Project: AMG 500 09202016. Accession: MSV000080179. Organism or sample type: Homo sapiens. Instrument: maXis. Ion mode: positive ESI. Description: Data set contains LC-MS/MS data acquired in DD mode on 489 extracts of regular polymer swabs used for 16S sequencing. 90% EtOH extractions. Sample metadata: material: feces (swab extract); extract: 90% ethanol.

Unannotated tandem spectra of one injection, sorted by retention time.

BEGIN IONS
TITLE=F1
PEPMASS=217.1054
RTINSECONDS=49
97.0666 10
98.0681 10
111.0412 12
143.0722 9
144.0788 13
151.9310 9
160.0234 13
164.0855 10
166.9966 9
173.0826 3
189.0716 9
193.0435 8
194.9349 5
204.0388 10
207.9390 11
217.1035 100
END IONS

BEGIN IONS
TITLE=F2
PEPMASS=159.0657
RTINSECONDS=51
83.0876 7
89.9420 4
97.0081 4
97.9693 10
100.9417 6
106.9931 8
114.9689 22
115.9798 5
116.0610 5
117.0509 3
117.9358 5
125.0010 18
128.9508 9
129.9680 4
133.9902 5
135.9444 18
139.9617 4
146.9594 11
153.0037 4
153.9600 12
154.9587 3
156.0359 6
159.0665 100
END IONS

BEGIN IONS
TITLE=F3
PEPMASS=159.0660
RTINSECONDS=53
78.9958 5
88.9733 5
89.9421 5
97.9693 8
99.0432 7
106.9920 10
114.9713 8
116.9857 11
117.0563 14
117.9480 3
124.9675 3
125.0033 12
128.9505 25
131.9766 5
133.9802 4
134.9906 3
135.9226 4
135.9439 3
136.0481 3
141.9508 4
145.9370 3
146.9636 13
152.9931 2
153.9573 20
159.0661 100
END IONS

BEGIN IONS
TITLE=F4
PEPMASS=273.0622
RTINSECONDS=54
93.0575 9
101.0611 11
119.0019 14
126.0887 15
147.0550 11
149.0684 10
156.9719 13
157.0567 10
159.0654 11
163.0243 11
164.9859 7
166.0252 14
172.0565 10
180.1394 22
195.9714 7
198.1086 15
199.0686 10
200.7608 9
202.0631 22
203.9663 7
205.0907 10
206.9939 17
207.9996 13
209.1066 13
211.9346 9
222.9143 6
225.1176 6
228.0374 41
246.0535 31
246.0852 13
247.0575 19
249.0076 11
255.1613 11
260.8957 7
271.1252 8
273.0625 100
END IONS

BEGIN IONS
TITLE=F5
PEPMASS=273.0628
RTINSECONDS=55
81.0713 18
95.0867 10
119.0040 13
129.0434 15
130.0268 5
130.0671 28
131.8996 16
133.0875 13
143.0500 6
158.9663 10
177.9933 9
180.1392 16
192.0083 9
198.0280 6
199.9551 13
200.0377 9
201.0874 9
202.0305 8
202.0629 33
203.0700 15
205.9897 11
206.9982 4
209.0963 11
228.0380 9
234.9533 13
235.1629 15
244.1843 11
246.0458 23
248.0687 11
248.2265 9
252.0880 13
253.2149 7
255.1973 14
271.0706 5
271.1289 34
273.0612 100
END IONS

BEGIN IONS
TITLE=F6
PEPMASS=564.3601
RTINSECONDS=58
87.0430 16
89.0603 32
133.0859 56
134.0863 23
157.1001 9
175.0993 10
177.1153 21
180.9985 8
183.1039 8
211.1009 8
221.1454 17
224.0547 8
238.9640 9
268.0543 8
273.0502 10
284.1206 9
301.0848 7
305.9696 10
332.0047 8
359.2598 7
361.8630 11
371.2268 7
376.9725 8
415.2491 19
471.2692 9
503.3063 9
504.3267 9
504.8784 8
528.2679 9
540.9827 8
544.3356 8
547.3281 100
548.2878 10
548.3370 21
559.8148 11
564.3550 51
END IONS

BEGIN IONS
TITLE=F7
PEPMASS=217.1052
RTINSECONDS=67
90.9738 12
95.0800 11
121.0386 4
129.9785 13
137.1001 10
139.9633 9
149.0116 13
175.9771 11
183.0278 29
188.0356 14
188.9277 16
200.0775 13
209.0126 14
217.1022 100
END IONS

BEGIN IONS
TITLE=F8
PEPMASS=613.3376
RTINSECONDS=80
137.0978 2
168.0681 1
205.1316 1
211.0296 1
215.9817 1
235.0041 1
246.8093 1
247.9268 1
271.8911 1
309.0969 1
323.0873 1
323.3849 2
331.0833 1
331.9081 1
334.1578 1
335.1618 1
338.9537 1
351.1584 1
375.2116 1
377.9425 1
416.8253 1
440.8966 1
441.1156 2
456.3998 1
461.2826 1
483.8541 1
487.3652 2
507.2592 1
531.3633 1
538.2599 1
538.3302 2
553.7735 1
562.1689 1
605.1808 1
610.1468 1
613.3401 100
END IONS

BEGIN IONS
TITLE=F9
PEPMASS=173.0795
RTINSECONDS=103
82.0676 15
84.9620 23
102.9710 10
108.9073 23
125.9651 32
131.9315 14
132.9693 24
137.0961 13
148.9828 17
150.0144 55
150.9379 19
154.0953 18
167.9492 12
173.0788 100
END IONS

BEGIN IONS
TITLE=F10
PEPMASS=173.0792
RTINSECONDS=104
81.0677 13
82.0732 11
84.9607 21
90.9008 10
91.0551 25
113.9643 13
119.0842 7
120.0896 13
125.9625 16
137.0900 41
138.0701 17
149.9454 14
150.0307 21
151.0587 8
154.1210 39
155.1092 12
160.8164 5
167.9820 17
173.0778 100
END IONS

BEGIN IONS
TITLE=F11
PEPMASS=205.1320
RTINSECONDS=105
100.0242 13
100.9138 11
114.9730 18
116.0020 13
168.9107 18
178.1234 16
188.9506 8
193.9902 15
196.1340 5
205.1299 100
END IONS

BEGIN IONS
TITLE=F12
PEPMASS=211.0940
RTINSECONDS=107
81.0694 15
93.0697 8
94.0742 9
112.0857 13
124.9851 11
132.0429 13
135.0773 11
154.1221 100
171.9766 13
179.0366 9
185.9930 11
190.0732 5
193.0253 12
193.0818 12
199.0656 22
201.0824 12
205.0367 10
END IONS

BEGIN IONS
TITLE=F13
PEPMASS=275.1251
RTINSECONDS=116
79.0558 23
109.0999 28
123.0399 40
135.0834 34
136.0844 11
153.0917 100
154.1195 31
155.0873 23
158.0377 9
173.0526 14
183.0689 20
199.0838 52
201.0860 20
202.0763 11
203.8729 23
208.0858 83
208.1548 7
209.1411 18
211.0974 20
217.0710 17
219.0917 30
220.0952 33
227.0634 30
232.0748 12
241.7522 9
243.2254 21
245.0742 44
246.0853 18
247.0689 5
263.0744 15
264.0863 15
264.9309 6
END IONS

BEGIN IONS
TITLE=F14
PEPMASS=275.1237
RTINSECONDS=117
79.0562 26
81.0674 9
93.0712 25
118.0308 12
120.9945 9
132.9942 10
135.0804 35
153.0927 57
154.1016 11
154.1195 18
155.0420 9
166.0150 13
167.0410 10
167.9910 9
181.0533 15
183.0752 10
190.0814 15
199.0790 39
201.0818 33
208.0857 82
209.0505 18
212.1077 22
213.0042 16
217.0265 18
219.0926 19
220.0983 13
222.1007 13
227.0123 11
227.0633 50
231.9354 13
245.0651 100
246.0712 9
251.0872 12
263.0801 28
273.1642 13
275.1214 40
END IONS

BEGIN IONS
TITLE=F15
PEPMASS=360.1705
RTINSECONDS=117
81.0700 12
88.9922 4
91.0507 5
107.0873 4
112.9346 5
125.0959 6
135.0825 16
141.0493 4
153.0915 75
154.0917 8
165.0623 4
183.0684 14
184.0765 4
189.0021 4
193.0835 21
199.0814 31
201.0815 34
203.0296 4
203.9274 4
205.1326 6
207.0592 4
208.0844 34
209.0477 13
211.0947 13
219.0901 20
227.0639 7
228.0646 5
245.0690 62
246.0742 6
255.2327 4
263.0811 30
265.0887 4
275.1215 100
275.7144 5
276.1231 8
342.1847 6
END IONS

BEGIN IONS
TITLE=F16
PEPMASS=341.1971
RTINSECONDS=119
89.0591 3
102.0696 2
107.0875 9
108.0903 2
125.0959 4
153.0914 100
154.0970 16
171.1042 14
172.1062 3
208.0883 3
225.1095 2
228.0955 2
END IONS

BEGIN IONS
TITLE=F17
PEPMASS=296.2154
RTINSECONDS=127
84.0534 12
85.0645 12
95.0484 11
95.0868 14
99.0805 10
107.0509 13
111.0428 11
111.9559 11
113.0619 13
116.0755 32
123.1167 11
129.0687 11
137.9981 13
158.1187 25
159.1314 16
163.1032 11
174.9997 12
177.9770 10
187.9644 16
198.1295 12
201.0838 32
204.9977 11
205.1616 15
221.2772 11
228.0685 24
238.1713 30
241.0391 20
249.0965 11
253.9828 15
254.0494 13
258.0754 14
263.0733 13
268.8613 12
272.0526 18
287.9731 12
296.2174 100
END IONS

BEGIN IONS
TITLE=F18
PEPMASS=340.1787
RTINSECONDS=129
80.0546 16
81.0696 5
83.0831 6
89.0265 5
89.0612 6
95.0476 5
101.0734 11
111.0721 8
120.0480 7
131.9781 5
133.0916 11
134.0919 5
147.0226 7
154.0984 8
155.0371 7
165.0341 5
203.0219 5
244.8836 4
246.1128 9
254.0864 7
263.1704 9
271.0648 5
284.0768 5
311.0616 7
313.2183 10
331.3898 8
333.0406 4
333.8058 7
336.9444 9
337.6749 10
338.1375 5
340.1771 100
END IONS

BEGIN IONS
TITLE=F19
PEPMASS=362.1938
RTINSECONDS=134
83.0130 3
89.0621 7
133.0882 6
134.0902 5
142.0852 3
144.0785 7
148.9825 3
149.1359 3
151.0301 2
159.0964 3
177.0982 2
177.1221 5
181.0404 3
182.0417 3
189.0801 2
194.1159 3
199.0994 2
209.0670 3
213.9121 2
215.1159 3
227.1978 3
238.0953 2
239.1501 2
248.0927 3
251.9171 3
263.0862 2
268.8281 2
270.1626 2
303.1418 3
305.8516 2
320.2657 3
324.8722 2
328.3857 4
337.0756 2
360.1783 5
362.1919 100
END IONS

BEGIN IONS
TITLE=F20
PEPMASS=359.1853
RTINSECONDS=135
78.0268 25
88.0504 21
89.0616 46
131.0725 31
133.0855 57
144.0804 100
145.0173 22
145.0763 23
148.0792 25
149.0277 22
155.1032 37
158.0640 35
164.0438 28
165.0706 31
166.0917 65
186.0197 22
188.1026 26
195.8819 37
205.0918 29
207.0515 54
221.1377 28
225.0799 24
227.1317 37
232.9071 25
233.0640 26
249.1160 33
266.9198 28
269.0908 36
311.1093 42
322.1258 24
337.0138 22
357.1928 24
357.2302 43
357.2671 24
END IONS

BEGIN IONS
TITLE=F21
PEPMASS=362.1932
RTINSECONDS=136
89.0615 10
95.0838 2
102.0691 2
111.0824 2
123.0398 1
124.1262 3
127.0755 1
133.0867 5
144.0777 2
146.0616 1
146.0880 2
151.0359 2
154.1225 1
168.1160 3
168.1314 2
177.1145 3
181.0430 2
188.1087 2
190.1080 2
202.1246 2
208.1172 2
208.8674 2
214.0278 2
251.0797 2
260.1656 2
268.0227 2
279.0370 1
288.1302 2
295.9989 2
299.0618 3
315.1772 2
319.1415 2
336.9371 2
359.6828 4
360.1806 2
362.1927 100
END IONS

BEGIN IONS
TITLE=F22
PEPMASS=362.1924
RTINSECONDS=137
80.0556 3
87.0454 4
89.0611 14
107.0631 4
111.0069 2
111.0730 3
112.0776 3
124.0808 7
133.0870 15
134.0847 3
144.0788 3
165.0879 3
171.1048 3
173.1052 3
188.1104 4
191.0374 2
203.1801 2
208.0501 2
239.1494 2
245.0345 2
251.0886 4
262.0427 2
265.0244 2
293.1943 2
299.1404 3
319.1210 2
321.1992 2
322.9984 2
329.0981 3
342.1189 2
344.1431 2
347.1601 2
359.6750 4
360.1881 5
362.1927 100
END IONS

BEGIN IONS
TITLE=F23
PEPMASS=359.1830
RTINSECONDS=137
80.0538 8
83.0271 10
87.0389 6
89.0596 17
102.0681 7
103.0386 12
111.0713 7
124.0809 10
125.0221 8
133.0864 10
139.0174 6
144.0785 8
145.0188 6
145.0795 6
161.0726 6
166.0998 10
171.0527 6
174.0747 14
175.0893 7
189.1185 10
212.0838 9
213.9700 8
220.9603 6
226.0901 9
227.1062 14
227.1623 6
228.1245 7
251.0790 19
261.0352 7
271.1395 10
315.1609 6
353.9997 7
355.2162 7
357.1115 6
357.1802 14
359.1814 100
END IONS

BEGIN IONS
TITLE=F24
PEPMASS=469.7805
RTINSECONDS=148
80.0562 14
87.0465 14
89.0612 100
90.0643 5
102.0681 8
103.0380 4
107.0675 5
124.0820 11
130.0695 4
131.0705 8
133.0860 69
144.0762 26
146.0957 9
155.0980 6
166.0917 39
168.1096 5
173.0824 12
177.1110 31
187.0895 4
188.1044 16
199.1268 16
207.0537 4
244.1176 4
254.1426 6
259.1120 4
283.1806 5
287.1429 4
305.1729 4
453.2025 4
467.1535 9
467.2932 6
468.2197 4
END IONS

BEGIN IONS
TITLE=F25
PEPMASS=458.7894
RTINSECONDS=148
80.0550 5
87.0484 7
89.0606 100
90.0657 5
102.0682 3
103.0381 5
107.0698 6
109.0581 3
111.0735 6
113.0633 6
117.0895 4
122.0677 6
124.0807 13
133.0861 75
134.0891 5
144.0800 28
155.0997 9
164.1039 5
166.0597 3
166.0904 14
168.1096 7
174.0140 3
175.0947 6
177.1136 51
180.1408 3
185.1113 4
188.1050 14
199.1276 6
210.1184 5
221.1399 11
235.1684 3
369.1456 3
456.2315 5
457.2334 14
END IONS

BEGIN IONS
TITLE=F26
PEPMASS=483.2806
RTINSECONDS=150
87.0459 19
89.0603 100
90.0635 6
99.0766 5
107.0683 4
124.0788 13
125.0911 5
131.0719 13
133.0863 89
134.0875 6
144.0783 54
146.0939 15
154.1247 9
155.0986 9
166.0891 48
168.1080 12
175.0993 11
177.1141 38
178.1170 9
187.1265 5
188.1027 27
199.1291 7
210.1150 15
221.1389 15
239.1481 5
240.1156 5
245.1313 5
283.1716 12
353.2119 5
480.2157 4
480.2496 10
481.2589 29
END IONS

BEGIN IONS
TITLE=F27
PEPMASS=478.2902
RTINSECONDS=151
89.0610 10
133.0854 10
137.0945 12
138.0983 2
154.1232 29
155.1043 4
155.1246 4
164.0693 8
172.1334 100
173.1368 8
177.1108 3
193.0444 3
221.1395 2
300.1662 2
END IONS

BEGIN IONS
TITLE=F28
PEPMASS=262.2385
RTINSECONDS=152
79.0560 1
81.0742 3
88.0741 1
102.0532 1
102.0907 3
119.0845 1
141.0907 2
147.0782 1
148.0529 1
156.1745 3
163.0409 1
164.1125 1
170.0772 1
172.1677 2
177.0561 1
185.1187 1
187.1327 1
190.9955 1
193.0486 1
199.1126 1
200.2020 19
201.0038 1
207.1406 1
209.1134 1
214.1141 1
219.9931 1
231.0618 1
241.9059 1
243.2055 1
244.1963 1
244.2243 1
262.2371 100
END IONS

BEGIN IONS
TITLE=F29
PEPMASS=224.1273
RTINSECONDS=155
95.0583 5
120.0574 8
121.0605 7
123.0550 12
137.0947 4
139.1306 11
145.1034 13
149.0275 13
149.0806 10
150.0856 17
151.0970 8
154.1232 10
155.1095 15
163.9871 7
165.0545 17
166.1253 26
167.1294 10
171.1152 13
196.0904 7
224.1313 100
END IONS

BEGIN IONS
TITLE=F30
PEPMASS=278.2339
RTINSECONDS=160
80.0590 1
84.0515 2
84.0847 2
86.0612 5
88.0781 10
90.9487 2
103.0645 2
125.0714 2
131.0701 2
132.1015 5
134.9721 2
139.1053 2
146.0988 1
148.0998 2
162.0728 2
162.1131 1
166.1054 3
172.1695 2
175.0741 3
185.9290 1
186.1866 28
187.1217 1
187.1925 2
190.1778 3
198.1861 3
205.0770 1
207.0244 1
211.0960 1
217.0038 2
217.0851 3
227.1824 2
230.2160 7
231.2157 2
251.0941 2
261.1042 2
278.2319 100
END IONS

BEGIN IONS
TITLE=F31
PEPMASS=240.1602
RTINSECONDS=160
79.0530 3
84.0451 3
106.0393 2
109.1038 3
119.0865 2
133.1047 2
136.0383 3
137.1043 3
154.1208 24
154.1777 2
155.0570 4
155.1265 3
168.0802 2
168.1380 4
173.9949 4
180.1395 14
189.0432 2
196.1341 66
197.1367 5
222.1483 5
226.9394 3
240.1590 100
END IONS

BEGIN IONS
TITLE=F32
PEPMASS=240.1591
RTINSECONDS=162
79.0581 14
84.9602 15
85.1037 3
119.0844 7
127.1121 6
154.1256 21
169.9133 4
172.1329 7
196.1292 61
197.1385 6
237.0524 9
240.1584 100
END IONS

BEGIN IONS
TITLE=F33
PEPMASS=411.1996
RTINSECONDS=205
79.0558 2
93.0701 4
107.0856 10
121.1042 6
131.0857 4
133.0963 3
147.1158 4
149.1346 11
151.1430 2
155.0702 4
173.1395 3
213.1627 3
219.1314 3
291.1554 4
317.2238 2
349.1976 20
351.1771 18
352.1800 5
409.2195 100
411.1978 77
END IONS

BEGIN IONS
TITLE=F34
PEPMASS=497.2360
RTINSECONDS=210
81.0692 3
93.0711 5
109.1032 3
119.0861 8
131.0897 3
133.1017 3
145.1011 3
159.1196 2
175.1491 12
176.1489 3
315.1949 3
317.1715 4
376.2168 3
377.1896 4
435.1970 5
435.2388 16
436.2407 4
437.2144 7
438.2117 2
449.1551 2
495.2564 100
495.3194 2
497.2355 69
END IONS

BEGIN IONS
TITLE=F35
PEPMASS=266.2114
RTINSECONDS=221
98.9850 12
116.9989 11
154.1230 28
156.0648 10
167.1393 12
196.0558 8
203.1507 11
204.1835 13
231.2192 15
247.2183 12
249.1214 8
249.2170 9
266.2097 100
END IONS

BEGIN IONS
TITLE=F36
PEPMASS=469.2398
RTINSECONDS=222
81.0711 15
85.0670 11
99.1171 7
117.0862 7
119.0828 6
120.0887 16
143.0915 14
153.1607 6
177.1157 11
188.1116 11
189.0488 7
193.1548 6
197.0221 7
201.1656 6
210.0388 6
211.1152 7
213.0269 6
217.1155 9
226.2573 7
243.1732 7
260.1654 6
278.1375 6
293.2155 6
314.2074 7
351.1296 8
351.1743 7
409.1947 12
409.2245 14
409.3002 6
410.2267 9
421.2618 6
432.7012 6
439.1941 6
440.3274 7
459.1451 6
469.2430 100
END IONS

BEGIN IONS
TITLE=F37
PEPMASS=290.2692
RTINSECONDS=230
88.0771 6
116.0738 29
117.0739 9
124.0924 12
125.0984 7
126.1305 10
137.1361 9
178.1214 5
210.2220 8
224.2359 8
228.0485 8
242.2516 31
243.1736 7
271.2309 6
273.1839 5
280.8027 13
288.2545 66
288.7668 9
290.2687 100
END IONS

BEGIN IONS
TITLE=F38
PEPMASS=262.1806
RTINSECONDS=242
131.0727 7
134.1060 3
145.0888 2
163.1534 4
169.1036 3
172.0810 4
172.1150 2
173.0877 7
174.0911 3
185.1262 2
186.0926 2
187.1386 2
188.1069 2
189.1102 2
201.1513 2
214.1215 8
228.1423 6
229.1469 48
230.1488 11
232.1908 2
244.1691 100
245.1708 12
253.1385 2
262.1792 91
END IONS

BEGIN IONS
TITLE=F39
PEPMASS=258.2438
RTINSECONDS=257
83.0475 2
85.0999 2
90.0547 1
97.1040 1
121.0663 1
152.1563 3
203.1479 2
212.2402 3
213.2572 1
226.0535 2
230.2476 40
231.2453 3
240.2293 11
240.2618 2
241.2323 2
258.2423 100
END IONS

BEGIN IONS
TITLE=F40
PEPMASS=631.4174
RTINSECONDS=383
83.0861 2
87.0456 2
89.0589 3
131.0847 4
133.0803 3
136.0756 2
148.1187 2
171.1150 2
174.1408 3
210.0755 2
237.1434 2
283.2652 2
284.1473 3
311.2974 3
319.1271 2
327.7679 2
337.2867 2
345.1525 2
354.2429 2
363.1704 3
553.3993 3
568.4080 4
569.4203 5
581.3697 2
613.4432 2
628.4666 3
628.6190 2
629.4232 90
631.4180 100
END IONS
